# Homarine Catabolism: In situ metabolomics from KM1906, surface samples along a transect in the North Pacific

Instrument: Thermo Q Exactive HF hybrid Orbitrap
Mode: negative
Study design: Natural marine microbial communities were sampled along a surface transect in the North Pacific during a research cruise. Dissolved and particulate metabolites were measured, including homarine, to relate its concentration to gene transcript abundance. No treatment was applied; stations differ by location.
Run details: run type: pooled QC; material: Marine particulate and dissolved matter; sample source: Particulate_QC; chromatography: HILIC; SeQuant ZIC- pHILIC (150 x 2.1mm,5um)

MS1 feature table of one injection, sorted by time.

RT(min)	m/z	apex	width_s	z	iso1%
13.90	227.020	2.7e5	5	-	-
13.90	210.908	2.3e5	5	-	-
13.91	105.045	4.4e5	4	-	-
13.91	157.051	4.1e5	6	-	-
13.91	171.067	3.9e5	4	-	-
13.91	115.075	3.8e5	14	-	-
14.34	194.784	3.5e5	8	-	-
14.37	121.051	3.8e5	10	-	-
14.37	157.123	3.4e5	401	-	-
14.39	238.879	3.2e5	13	-	-
14.44	91.021	3.2e5	80	-	-
14.47	210.908	3.3e5	41	-	-
14.47	61.001	3.0e5	16	-	-
14.47	141.000	2.8e5	58	-	-
14.47	129.091	1.9e5	16	-	-
14.47	154.905	1.7e5	14	-	-
14.47	61.115	1.5e5	16	-	-
14.48	256.877	4.2e5	18	-	-
14.48	272.855	3.0e5	12	-	-
14.48	89.023	2.0e5	8	-	-
14.50	95.951	2.6e5	6	-	-
14.50	258.874	2.2e5	10	-	-
14.51	212.017	1.4e5	41	-	-
14.51	77.968	1.3e5	95	-	-
14.51	157.011	1.2e5	16	-	-
14.51	284.268	1.2e5	48	-	-
14.53	73.028	3.4e5	178	-	-
14.53	214.917	2.9e5	22	-	-
14.53	117.091	1.6e5	22	-	-
14.54	210.059	3.3e5	18	-	-
14.54	98.024	2.0e5	7	-	-
14.54	227.022	2.0e5	10	-	-
14.56	215.009	1.9e5	31	-	-
14.56	117.018	1.3e5	17	-	-
14.57	175.936	2.0e5	8	-	-
14.59	176.932	3.5e5	24	-	-
14.59	196.885	3.0e5	14	-	-
14.60	61.017	2.1e5	9	-	-
14.60	75.008	1.4e5	38	-	-
14.60	212.240	9.4e4	7	-	-
14.62	348.903	2.8e5	9	-	-
14.62	330.892	2.2e5	6	-	-
14.62	254.911	1.8e5	6	-	-
14.62	177.078	1.6e5	13	-	-
14.62	200.986	1.4e5	19	-	-
14.62	254.919	9.4e4	14	-	-
14.62	107.037	8.8e4	7	-	-
14.62	271.925	8.8e4	6	-	-
14.64	131.035	4.2e5	13	-	-
14.64	253.914	2.4e5	6	-	-
14.64	183.067	1.2e5	8	-	-
14.64	116.024	1.1e5	23	-	-
14.64	216.089	1.1e5	9	-	-
14.64	218.944	9.1e4	4	-	-
14.67	135.970	7.1e4	10	-	-
14.68	166.054	1.6e5	161	-	-
14.68	172.062	1.3e5	13	-	-
14.68	189.040	7.5e4	18	-	-
14.70	163.062	3.9e5	6	-	-
14.70	81.045	3.7e5	7	-	-
14.70	122.035	3.4e5	16	-	-
14.70	66.009	2.7e5	14	-	-
14.70	162.067	2.3e5	16	-	-
14.70	149.046	1.7e5	15	-	-
14.70	146.071	1.5e5	14	-	-
14.70	187.062	1.3e5	12	-	-
14.70	202.073	1.1e5	13	-	-
14.70	166.061	8.7e4	17	-	-
14.70	115.003	6.9e4	28	-	-
14.70	325.185	6.0e4	13	-	-
14.71	108.019	2.5e5	11	-	-
14.71	138.066	1.8e5	8	-	-
14.71	173.082	1.1e5	8	-	-
14.71	134.071	1.0e5	7	-	-
14.73	212.133	1.1e5	27	-	-
14.73	311.169	6.1e4	12	-	-
14.74	82.040	3.5e5	6	-	-
14.74	65.997	3.4e5	15	-	-
14.74	123.055	3.2e5	15	-	-
14.74	150.066	3.1e5	6	-	-
14.74	186.078	2.8e5	16	-	-
14.74	95.024	2.5e5	7	-	-
14.74	125.035	2.4e5	7	-	-
14.74	111.055	2.4e5	8	-	-
14.74	147.067	2.4e5	11	-	-
14.74	211.911	2.1e5	16	-	-
14.74	114.019	1.6e5	15	-	-
14.74	198.078	1.6e5	5	-	-
14.74	108.056	1.4e5	7	-	-
14.74	99.019	1.3e5	6	-	-
14.74	165.077	8.8e4	8	-	-
14.74	164.082	8.1e4	16	-	-
14.74	110.024	7.9e4	11	-	-
14.74	161.082	7.7e4	7	-	-
14.74	165.040	5.7e4	6	-	-
14.76	96.969	4.1e5	106	-	-
14.76	212.236	2.1e5	12	-	-
14.76	196.928	1.7e5	31	-	-
14.76	71.013	6.4e4	8	-	-
14.77	227.057	7.1e4	11	-	-
14.77	215.083	5.7e4	6	-	-
14.79	98.966	1.6e5	5	-	-
14.79	259.023	5.8e4	20	-	-
14.79	121.043	5.7e4	11	-	-
14.80	138.943	5.7e4	9	-	-
14.82	242.873	1.3e5	34	-	-
14.82	268.899	9.3e4	67	-	-
14.82	156.894	6.1e4	11	-	-
14.82	96.056	5.4e4	5	-	-
14.83	122.035	3.6e5	5	-	-
14.83	240.871	2.8e5	41	-	-
14.83	107.043	2.6e5	9	-	-
14.83	110.035	2.2e5	5	-	-
14.83	124.051	2.0e5	6	-	-
14.83	90.009	2.0e5	12	-	-
14.83	137.035	1.4e5	4	-	-
14.83	190.073	1.4e5	5	-	-
14.83	236.870	1.3e5	32	-	-
14.83	201.078	1.1e5	15	-	-
14.83	133.059	9.0e4	8	-	-
14.83	135.055	7.8e4	7	-	-
14.83	120.019	6.7e4	5	-	-
14.83	129.018	6.0e4	23	-	-
14.83	234.923	5.3e4	14	-	-
14.85	118.040	3.3e5	7	-	-
14.85	159.067	2.4e5	12	-	-
14.85	160.051	1.2e5	11	-	-
14.85	111.019	6.2e4	8	-	-
14.86	133.051	2.5e5	9	-	-
14.86	237.871	2.2e5	33	-	-
14.86	144.056	2.0e5	12	-	-
14.86	119.024	1.3e5	13	-	-
14.86	133.040	1.3e5	23	-	-
14.86	216.089	1.1e5	4	-	-
14.86	212.876	1.0e5	16	-	-
14.86	161.046	9.1e4	9	-	-
14.86	200.094	7.7e4	7	-	-
14.86	160.892	6.9e4	7	-	-
14.86	156.056	5.7e4	12	-	-
14.88	238.870	2.1e5	38	-	-
14.88	88.987	2.0e5	27	-	-
14.89	273.883	1.5e5	35	-	-
14.89	210.972	1.2e5	44	-	-
14.89	210.078	8.7e4	7	-	-
14.89	174.067	5.7e4	8	-	-
14.91	239.871	1.6e5	21	-	-
14.91	336.834	9.6e4	13	-	-
14.91	274.888	7.0e4	13	-	-
14.91	283.638	5.5e4	13	-	-
14.92	288.950	9.3e4	34	-	-
14.92	89.013	8.5e4	18	-	-
14.92	111.008	5.2e4	11	-	-
14.92	138.913	5.0e4	11	-	-
14.94	234.872	2.1e5	33	-	-
14.94	196.910	7.3e4	21	-	-
14.94	249.970	7.1e4	43	-	-
14.94	316.890	6.0e4	7	-	-
14.96	61.001	2.7e5	14	-	-
14.97	129.055	8.5e4	48	-	-
14.97	208.950	7.4e4	8	-	-
14.99	61.001	2.2e5	16	-	-
14.99	196.903	1.7e5	33	-	-
14.99	227.027	1.1e5	25	-	-
14.99	254.919	8.1e4	33	-	-
14.99	325.185	6.4e4	8	-	-
14.99	80.011	6.3e4	5	-	-
14.99	376.857	5.6e4	9	-	-
14.99	141.965	5.3e4	10	-	-
15.00	350.861	1.3e5	17	-	-
15.00	128.967	1.2e5	46	-	-
15.00	95.975	9.9e4	8	-	-
15.02	80.916	1.6e5	75	-	-
15.02	138.019	1.2e5	77	-	-
15.02	175.024	5.8e4	14	-	-
15.03	270.889	5.7e4	9	-	-
15.05	252.921	1.2e5	65	-	-
15.05	97.009	6.8e4	29	-	-
15.05	97.010	6.7e4	6	-	-
15.05	227.057	6.2e4	6	-	-
15.05	187.097	6.0e4	10	-	-
15.06	211.912	2.0e5	8	-	-
15.06	114.933	1.9e5	71	-	-
15.06	99.925	1.2e5	25	-	-
15.06	212.240	7.6e4	9	-	-
15.09	162.893	7.2e4	20	-	-
15.11	65.013	3.0e5	7	-	-
15.11	134.894	2.5e5	42	-	-
15.11	66.009	2.4e5	5	-	-
15.11	192.911	2.2e5	37	-	-
15.11	82.040	2.1e5	8	-	-
15.11	136.891	1.1e5	22	-	-
15.12	121.051	4.4e5	5	-	-
15.12	131.035	4.3e5	6	-	-
15.12	122.035	4.2e5	5	-	-
15.12	171.067	4.1e5	6	-	-
15.12	163.062	4.0e5	5	-	-
15.12	130.040	3.9e5	5	-	-
15.12	118.040	3.9e5	5	-	-
15.12	68.013	3.9e5	5	-	-
15.12	157.051	3.6e5	5	-	-
15.12	133.051	3.2e5	5	-	-
15.12	186.078	3.1e5	5	-	-
15.12	159.067	3.1e5	5	-	-
15.12	150.066	2.9e5	6	-	-
15.12	123.055	2.8e5	7	-	-
15.12	110.035	2.7e5	5	-	-
15.12	147.067	2.6e5	5	-	-
15.12	86.024	2.5e5	7	-	-
15.12	189.078	2.4e5	5	-	-
15.12	175.062	2.3e5	5	-	-
15.12	124.051	2.3e5	5	-	-
15.12	162.066	2.3e5	5	-	-
15.12	125.035	2.2e5	4	-	-
15.12	149.046	2.2e5	5	-	-
15.12	81.045	2.1e5	6	-	-
15.12	90.009	2.1e5	8	-	-
15.12	138.066	2.1e5	5	-	-
15.12	93.008	2.0e5	5	-	-
15.12	111.055	2.0e5	4	-	-
15.12	177.078	1.9e5	5	-	-
15.12	95.024	1.8e5	8	-	-
15.12	116.024	1.7e5	6	-	-
15.12	198.078	1.7e5	5	-	-
15.12	121.040	1.6e5	9	-	-
15.12	187.062	1.5e5	8	-	-
15.12	173.046	1.5e5	6	-	-
15.12	97.040	1.5e5	5	-	-
15.12	201.078	1.4e5	5	-	-
15.12	119.024	1.4e5	6	-	-
15.12	173.083	1.4e5	5	-	-
15.12	216.089	1.4e5	5	-	-
15.12	202.073	1.4e5	8	-	-
15.12	160.051	1.3e5	5	-	-
15.12	111.019	1.3e5	5	-	-
15.12	161.046	1.3e5	9	-	-
15.12	146.035	1.2e5	8	-	-
15.12	166.061	1.1e5	5	-	-
15.12	210.078	1.1e5	7	-	-
15.12	133.040	1.1e5	7	-	-
15.12	99.019	1.1e5	12	-	-
15.12	135.055	9.7e4	15	-	-
15.12	123.019	9.6e4	5	-	-
15.12	119.060	8.8e4	4	-	-
15.12	134.071	8.4e4	7	-	-
15.12	89.013	8.0e4	6	-	-
15.12	96.056	8.0e4	6	-	-
15.12	165.077	7.0e4	5	-	-
15.14	172.062	1.2e5	7	-	-
15.14	152.046	8.0e4	5	-	-
15.14	173.957	6.2e4	7	-	-
15.14	157.997	5.1e4	9	-	-
15.14	217.897	4.9e4	8	-	-
15.14	146.024	4.5e4	5	-	-
15.15	69.008	7.4e4	5	-	-
15.15	165.040	5.9e4	29	-	-
15.17	114.935	6.9e4	40	-	-
15.17	133.059	4.9e4	14	-	-
15.18	234.923	7.1e4	22	-	-
15.18	274.881	6.9e4	25	-	-
15.20	88.987	2.2e5	27	-	-
15.20	156.000	1.6e5	142	-	-
15.20	253.922	7.3e4	27	-	-
15.20	112.998	6.4e4	17	-	-
15.21	194.931	3.4e5	67	-	-
15.23	138.913	8.5e4	5	-	-
15.23	316.890	7.5e4	16	-	-
15.23	116.949	6.2e4	14	-	-
15.24	92.024	4.0e5	5	-	-
15.24	65.013	3.6e5	18	-	-
15.24	82.029	3.4e5	6	-	-
15.24	66.009	2.7e5	9	-	-
15.24	135.030	8.5e4	16	-	-
15.24	166.061	6.3e4	5	-	-
15.24	311.169	5.7e4	21	-	-
15.24	164.082	5.6e4	7	-	-
15.26	68.013	3.7e5	5	-	-
15.26	97.040	1.2e5	11	-	-
15.26	96.056	7.6e4	17	-	-
15.26	139.050	6.3e4	5	-	-
15.27	148.112	8.0e4	35	-	-
15.29	134.071	9.2e4	10	-	-
15.30	190.073	1.1e5	17	-	-
15.30	152.046	7.8e4	5	-	-
15.30	212.240	7.6e4	16	-	-
15.30	142.962	4.6e4	23	-	-
15.32	211.912	1.9e5	8	-	-
15.32	227.029	9.2e4	44	-	-
15.33	227.058	6.5e4	9	-	-
15.35	143.070	5.8e4	6	-	-
15.35	63.961	4.8e4	19	-	-
15.37	237.124	6.5e4	11	-	-
15.40	160.051	9.1e4	26	-	-
15.40	173.046	8.1e4	14	-	-
15.41	122.035	2.6e5	8	-	-
15.41	216.089	8.2e4	5	-	-
15.41	225.089	7.7e4	24	-	-
15.41	184.062	6.6e4	6	-	-
15.41	201.078	6.3e4	9	-	-
15.41	146.024	5.7e4	8	-	-
15.43	164.939	7.7e4	56	-	-
15.43	135.035	5.0e4	11	-	-
15.46	69.008	9.4e4	9	-	-
15.46	67.029	8.7e4	43	-	-
15.46	72.992	6.9e4	13	-	-
15.46	232.924	6.6e4	7	-	-
15.46	138.030	6.4e4	18	-	-
15.46	166.061	5.8e4	9	-	-
15.47	118.926	1.1e5	41	-	-
15.47	200.986	6.3e4	17	-	-
15.47	156.999	5.1e4	5	-	-
15.49	96.976	3.7e5	5	-	-
15.49	100.984	2.0e5	93	-	-
15.49	93.017	5.7e4	17	-	-
15.49	100.039	5.7e4	16	-	-
15.50	133.013	8.5e4	25	-	-
15.50	71.013	6.3e4	18	-	-
15.52	115.003	8.8e4	30	-	-
15.52	76.997	5.7e4	14	-	-
15.56	211.912	2.0e5	10	-	-
15.56	97.009	5.7e4	4	-	-
15.58	131.035	3.6e5	4	-	-
15.58	61.017	2.4e5	7	-	-
15.58	78.918	1.6e5	66	-	-
15.58	198.078	1.0e5	17	-	-
15.58	190.073	8.6e4	16	-	-
15.58	174.067	8.4e4	6	-	-
15.58	146.035	7.1e4	20	-	-
15.58	95.975	5.7e4	10	-	-
15.59	216.089	6.1e4	6	-	-
15.59	128.967	4.8e4	15	-	-
15.63	140.046	6.0e4	16	-	-
15.63	184.062	5.6e4	8	-	-
15.64	185.083	6.0e4	6	-	-
15.64	136.978	5.9e4	17	-	-
15.64	254.918	4.9e4	13	-	-
15.66	191.019	5.8e4	11	-	-
15.66	110.043	5.5e4	11	-	-
15.67	65.997	2.6e5	13	-	-
15.67	99.019	9.4e4	25	-	-
15.67	113.035	7.2e4	21	-	-
15.67	69.008	5.1e4	10	-	-
15.69	200.986	4.5e4	5	-	-
15.70	249.970	6.4e4	13	-	-
15.73	61.017	3.2e5	20	-	-
15.73	227.057	6.9e4	24	-	-
15.75	96.976	4.2e5	16	-	-
15.75	61.001	1.9e5	15	-	-
15.75	144.056	8.5e4	16	-	-
15.76	65.013	3.6e5	17	-	-
15.76	108.019	2.0e5	6	-	-
15.76	186.078	1.9e5	15	-	-
15.76	66.009	1.8e5	6	-	-
15.76	97.040	1.2e5	18	-	-
15.76	173.046	1.1e5	9	-	-
15.76	149.046	1.1e5	15	-	-
15.76	133.040	7.7e4	6	-	-
15.76	135.055	7.6e4	14	-	-
15.76	183.067	6.4e4	11	-	-
15.76	225.089	6.2e4	10	-	-
15.76	136.891	5.9e4	16	-	-
15.76	71.013	5.9e4	44	-	-
15.76	146.024	5.4e4	13	-	-
15.76	123.019	5.0e4	9	-	-
15.78	117.928	3.6e5	61	-	-
15.78	237.124	5.9e4	18	-	-
15.78	141.966	5.2e4	10	-	-
15.79	232.924	6.7e4	18	-	-
15.79	96.908	5.3e4	8	-	-
15.81	212.015	8.0e4	28	-	-
15.81	325.185	5.3e4	19	-	-
15.81	93.017	5.2e4	10	-	-
15.83	174.954	5.9e4	7	-	-
15.83	103.039	5.0e4	18	-	-
15.86	337.906	4.9e4	22	-	-
15.86	114.935	4.6e4	22	-	-
15.90	98.966	1.8e5	13	-	-
15.90	268.899	7.8e4	16	-	-
15.92	76.997	7.4e4	41	-	-
15.92	116.949	6.6e4	50	-	-
15.92	192.951	6.1e4	7	-	-
15.93	212.240	1.0e5	18	-	-
15.93	63.961	4.6e4	10	-	-
15.95	214.917	9.8e4	21	-	-
15.95	188.954	5.6e4	10	-	-
15.95	200.986	4.8e4	14	-	-
15.96	117.928	3.6e5	15	-	-
15.98	141.965	5.1e4	8	-	-
15.99	227.057	1.1e5	12	-	-
15.99	143.070	5.5e4	19	-	-
15.99	253.922	4.5e4	6	-	-
16.01	141.000	2.2e5	38	-	-
16.02	135.035	4.8e4	11	-	-
16.04	159.067	2.7e5	9	-	-
16.04	118.941	2.1e5	16	-	-
16.04	138.066	1.5e5	22	-	-
16.04	212.133	1.2e5	52	-	-
16.04	202.073	1.1e5	12	-	-
16.05	61.001	2.7e5	28	-	-
16.05	150.066	2.6e5	5	-	-
16.05	157.051	2.2e5	11	-	-
